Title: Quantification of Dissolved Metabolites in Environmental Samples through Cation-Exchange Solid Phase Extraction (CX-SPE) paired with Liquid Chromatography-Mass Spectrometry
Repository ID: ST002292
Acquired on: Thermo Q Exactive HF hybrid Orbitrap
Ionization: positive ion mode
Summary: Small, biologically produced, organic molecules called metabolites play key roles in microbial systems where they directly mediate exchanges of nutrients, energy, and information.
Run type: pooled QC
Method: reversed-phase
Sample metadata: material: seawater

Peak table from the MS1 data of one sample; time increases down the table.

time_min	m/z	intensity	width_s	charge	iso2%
13.81	95.050	1.0e5	71	-	-
13.82	91.030	1.4e5	4	-	-
13.82	94.547	6.3e4	11	-	-
13.87	447.347	7.1e4	6	-	-
13.87	91.030	1.4e5	7	-	-
13.87	553.390	1.0e5	3	1	-
13.88	576.466	6.8e4	2	1	-
13.88	326.208	5.1e4	3	-	-
13.92	184.986	9.9e4	194	-	-
13.94	124.041	5.0e4	8	-	-
13.95	112.018	3.1e5	277	-	-
13.96	105.045	1.0e5	337	-	-
13.97	94.547	6.0e4	6	-	-
13.98	368.389	1.0e5	4	1	-
14.00	388.394	5.3e4	4	-	-
14.01	222.492	5.1e4	9	-	-
14.02	94.546	8.7e4	6	-	-
14.03	670.469	9.1e4	2	1	-
14.04	141.984	9.7e4	223	-	-
14.04	509.505	7.4e4	3	-	-
14.06	91.030	1.3e5	4	-	-
14.11	94.547	5.2e4	40	-	-
14.11	222.493	4.7e4	8	-	-
14.12	91.030	1.4e5	4	-	-
14.13	776.233	7.9e4	3	1	47
14.14	188.564	1.1e5	29	-	-
14.16	132.531	2.2e5	200	-	-
14.16	564.430	1.2e5	3	1	-
14.17	537.536	5.5e4	15	1	-
14.17	91.030	1.3e5	5	-	-
14.20	124.041	4.7e4	13	-	-
14.22	484.473	1.5e5	5	1	-
14.26	536.166	1.9e5	3	1	27
14.28	181.015	1.7e5	69	-	-
14.28	91.030	1.2e5	3	-	-
14.30	207.018	8.2e4	174	-	-
14.30	316.155	7.5e4	331	-	-
14.32	411.362	6.7e4	4	1	-
14.33	222.494	4.4e4	15	-	-
14.34	447.347	2.0e5	1	-	-
14.34	91.030	1.3e5	3	-	-
14.34	392.288	9.9e4	1	-	-
14.37	139.988	2.7e5	267	-	-
14.37	147.031	9.7e4	1	-	-
14.38	698.500	6.7e4	3	1	-
14.40	382.441	1.6e5	11	-	-
14.42	582.594	1.2e5	4	1	-
14.42	559.518	2.7e5	3	1	8
14.42	636.641	4.9e4	4	1	-
14.43	383.444	5.6e4	12	-	-
14.44	91.030	1.3e5	6	-	-
14.53	850.252	6.0e4	3	1	56
14.60	576.466	5.2e4	4	-	-
14.61	318.210	2.0e5	3	2	-
14.61	553.370	1.4e5	3	1	-
14.61	338.724	6.9e4	2	-	-
14.61	226.012	6.5e4	190	-	-
14.61	329.215	6.3e4	3	-	-
14.61	599.366	5.4e4	3	-	-
14.61	588.503	4.5e4	3	-	-
14.62	183.010	6.9e4	189	-	-
14.62	181.015	1.7e5	23	-	-
14.62	562.467	5.7e4	3	1	-
14.63	91.030	1.5e5	16	-	-
14.64	164.107	4.9e4	231	-	-
14.72	610.185	1.7e5	3	1	31
14.72	216.940	9.8e4	275	-	-
14.78	587.549	2.3e5	4	1	-
14.78	132.048	1.3e5	367	-	-
14.78	610.625	1.1e5	4	-	-
14.78	664.672	4.5e4	4	1	-
14.79	195.124	4.7e4	22	-	-
14.86	138.091	6.1e4	351	-	-
14.87	762.559	3.3e5	3	1	18
14.87	685.436	2.0e5	3	1	11
14.87	412.744	4.7e4	3	-	-
14.88	130.159	6.0e4	332	-	-
14.90	132.035	6.3e4	99	-	-
14.91	450.083	4.5e4	105	-	-
14.93	91.030	1.3e5	14	-	-
15.01	214.943	1.4e5	271	-	-
15.06	291.831	6.3e4	133	-	-
15.09	206.154	2.7e5	381	-	-
15.10	593.599	2.3e5	4	1	9
15.12	684.204	1.0e5	3	1	30
15.12	231.875	1.0e5	154	-	-
15.14	91.030	1.3e5	17	-	-
15.16	679.431	1.5e5	3	1	-
15.19	233.872	9.8e4	170	-	-
15.20	181.014	1.3e5	5	-	-
15.23	111.522	5.3e4	15	-	-
15.26	181.014	1.3e5	6	-	-
15.28	289.833	5.2e4	102	-	-
15.29	224.113	6.4e4	252	-	-
15.34	107.050	4.2e5	487	-	-
15.34	209.107	1.5e5	378	-	-
15.34	230.118	5.6e4	273	-	-
15.36	132.102	2.0e5	384	-	-
15.39	181.014	1.1e5	2	-	-
15.39	111.522	4.8e4	12	-	-
15.42	181.014	1.2e5	1	-	-
15.47	181.014	1.2e5	6	-	-
15.49	110.522	1.0e5	6	-	-
15.50	758.222	4.7e4	3	-	-
15.53	110.522	9.0e4	2	-	-
15.55	110.522	8.5e4	3	-	-
15.56	152.107	2.4e5	387	-	-
15.58	568.567	1.2e5	14	1	-
15.61	111.522	4.5e4	2	-	-
15.66	110.522	9.1e4	8	-	-
15.66	111.522	4.5e4	3	-	-
15.67	181.014	1.1e5	8	-	-
15.68	264.160	1.3e5	292	-	-
15.68	210.113	1.1e5	303	-	-
15.70	216.096	6.7e4	16	-	-
15.78	181.015	1.1e5	42	-	-
15.83	210.205	6.6e4	302	-	-
15.84	155.154	2.5e5	394	-	-
15.86	110.522	6.6e4	6	-	-
15.88	110.522	7.0e4	13	-	-
15.89	568.567	2.4e5	8	1	-
15.89	114.128	5.6e4	226	-	-
15.91	216.096	6.5e4	74	-	-
15.94	358.980	7.0e4	160	-	-
15.95	91.030	1.1e5	76	-	-
16.03	223.988	2.8e5	647	-	-
16.07	354.932	5.3e4	111	-	-
16.09	101.116	3.1e5	359	-	-
16.13	110.522	4.8e4	4	-	-
16.46	266.938	5.2e4	104	-	-
16.46	596.598	5.2e4	9	1	-
16.72	104.107	7.4e4	123	-	-
16.79	824.771	1.3e5	17	1	-
16.79	233.201	6.9e4	237	-	-
16.80	261.153	5.4e4	201	-	-
16.82	210.113	8.2e4	44	1	-
16.93	268.064	7.3e4	247	-	-
16.97	415.212	1.1e5	237	-	-
16.98	283.135	6.9e4	133	-	-
17.00	203.934	6.3e4	97	-	-
17.03	852.802	9.9e4	25	1	19
17.07	162.907	9.2e4	108	-	-
17.10	187.126	3.2e5	308	-	-
17.11	260.149	3.9e5	237	-	-
17.20	229.068	2.1e5	210	-	-
17.27	284.041	9.5e4	209	-	-
17.29	250.178	1.3e5	109	-	-
17.29	514.317	5.7e4	175	-	-
17.45	217.106	6.7e4	86	-	-
17.65	210.113	5.3e4	14	-	-
17.75	437.194	5.5e4	102	-	-
17.77	365.230	8.3e4	75	-	-
17.79	250.090	6.0e4	167	-	-
17.86	395.241	8.6e4	76	-	-
17.88	437.215	7.9e4	70	-	-
17.90	233.111	9.6e4	231	-	-
17.90	93.058	5.2e4	159	-	-
17.91	94.066	4.1e5	153	1	-
17.91	122.097	3.8e5	208	-	-
17.92	146.980	2.9e5	234	-	-
17.92	380.150	4.6e4	157	-	-
17.92	382.057	1.6e5	144	-	-
17.92	392.134	9.0e4	129	-	-
17.92	468.166	4.7e4	70	-	-
17.93	108.081	2.1e5	163	-	-
17.93	397.090	1.0e5	76	-	-
17.93	241.173	9.2e4	163	-	-
17.93	450.140	8.3e4	138	-	-
17.93	440.171	4.6e4	77	-	-
17.94	226.200	3.5e5	168	-	-
17.94	360.275	6.7e4	150	-	-
17.94	393.225	4.8e4	79	-	-
17.96	228.084	1.4e5	163	-	-
17.96	214.180	1.0e5	178	-	-
17.97	204.125	4.1e5	2	-	-
17.97	137.107	4.1e5	2	-	-
17.97	217.120	4.1e5	1	-	-
17.97	123.092	4.0e5	2	-	-
17.97	208.119	3.9e5	1	-	-
17.97	114.092	3.7e5	2	-	-
17.97	219.135	3.7e5	2	-	-
17.97	156.113	2.6e5	2	-	-
17.97	183.124	2.5e5	2	-	-
17.97	233.151	2.5e5	2	-	-
17.97	110.084	2.4e5	2	-	-
17.97	196.156	2.4e5	2	-	-
17.97	144.113	2.1e5	2	-	-
17.97	195.124	2.0e5	2	-	-
17.97	222.135	2.0e5	1	-	-
17.97	98.097	1.9e5	1	-	-
17.97	236.114	1.9e5	1	-	-
17.97	222.098	1.7e5	2	-	-
17.97	235.166	1.7e5	1	-	-
17.97	141.139	1.7e5	1	-	-
17.97	221.151	1.7e5	2	-	-
17.97	261.182	1.6e5	2	-	-
17.97	197.140	1.5e5	2	-	-
17.97	258.147	1.5e5	2	-	-
17.97	249.182	1.4e5	1	-	-
17.97	141.077	1.4e5	2	-	-
17.97	236.187	1.4e5	2	-	-
17.97	233.115	1.4e5	2	-	-
17.97	168.040	1.3e5	2	-	-
17.97	129.122	1.3e5	2	-	-
17.97	176.118	1.3e5	2	-	-
17.97	203.129	1.2e5	2	-	-
17.97	244.131	1.1e5	1	-	-
17.97	141.113	9.3e4	2	-	-
17.98	184.108	1.7e5	2	-	-
17.98	224.114	1.6e5	2	-	-
17.98	223.119	1.0e5	2	-	-
17.98	277.214	8.4e4	2	-	-
17.98	291.193	7.7e4	2	-	-
17.98	107.049	4.1e5	2	-	-
17.98	178.991	3.0e5	2	-	-
17.99	171.160	2.0e5	2	-	-
